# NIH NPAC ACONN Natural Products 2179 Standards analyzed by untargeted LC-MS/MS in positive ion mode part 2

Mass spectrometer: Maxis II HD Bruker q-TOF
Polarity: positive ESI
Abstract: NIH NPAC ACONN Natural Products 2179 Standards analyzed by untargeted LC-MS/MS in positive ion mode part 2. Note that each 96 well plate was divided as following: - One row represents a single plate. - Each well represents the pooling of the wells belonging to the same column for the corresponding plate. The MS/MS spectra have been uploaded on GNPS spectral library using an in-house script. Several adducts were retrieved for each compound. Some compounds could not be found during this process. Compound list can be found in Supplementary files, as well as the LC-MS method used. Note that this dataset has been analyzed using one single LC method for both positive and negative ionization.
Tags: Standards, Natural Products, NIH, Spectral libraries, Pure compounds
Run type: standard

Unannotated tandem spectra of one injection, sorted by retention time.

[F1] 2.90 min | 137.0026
77.985   3564
86.003   1926
86.992   9999
95.009   9159
95.999   6923
97.007   976
104.014   4514
108.993   708
116.006   2888
125.010   1999

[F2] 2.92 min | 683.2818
188.069   503
190.063   1139
191.067   295
193.086   958
206.057   590
221.082   9999
222.086   1120
254.141   353
492.225   591
683.286   1424

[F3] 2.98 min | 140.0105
78.988   2778
90.986   2505
97.005   9999
99.003   9677
102.997   2890
108.988   3296
110.008   3198
124.968   3779
134.978   2505
136.930   3698

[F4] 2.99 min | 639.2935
150.056   726
190.064   1701
193.087   1250
206.057   613
221.082   9999
222.085   1208
236.129   932
474.214   4082
475.217   867
639.294   5063

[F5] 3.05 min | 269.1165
79.018   1254
120.942   478
123.992   1802
129.068   675
144.988   944
146.946   450
153.996   524
155.088   646
191.046   570
269.114   9999

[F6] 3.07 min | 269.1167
79.021   1593
119.086   1310
123.993   2053
130.077   1697
134.922   1618
146.946   2037
156.094   1614
168.963   1504
225.988   1221
269.114   9999

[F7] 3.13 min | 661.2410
221.081   723
281.092   440
347.143   760
391.132   803
393.136   374
423.156   1778
424.158   491
631.198   380
645.212   402
661.244   9999

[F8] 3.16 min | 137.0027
76.999   686
77.989   1798
86.001   790
86.993   9999
87.998   767
95.009   9438
95.999   6132
99.005   903
104.014   5419
116.006   2477

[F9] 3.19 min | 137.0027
77.988   4067
86.003   1959
86.992   7416
88.002   1390
95.010   9999
95.999   9481
104.015   4899
109.990   852
116.007   3227
125.008   1135

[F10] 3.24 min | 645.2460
221.080   1235
316.120   2171
332.118   1633
343.108   5947
344.113   1765
347.138   8774
348.147   1540
407.155   1137
613.225   834
645.250   9999

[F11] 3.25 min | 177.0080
76.997   1396
86.004   3991
86.994   1371
95.009   9999
96.005   3659
97.003   1699
104.014   3962
108.997   1457
116.005   2746
118.001   1691

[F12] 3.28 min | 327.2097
110.095   844
160.085   870
168.140   1033
169.053   816
170.916   700
172.072   964
173.903   1089
188.926   1352
309.193   1045
327.206   9999
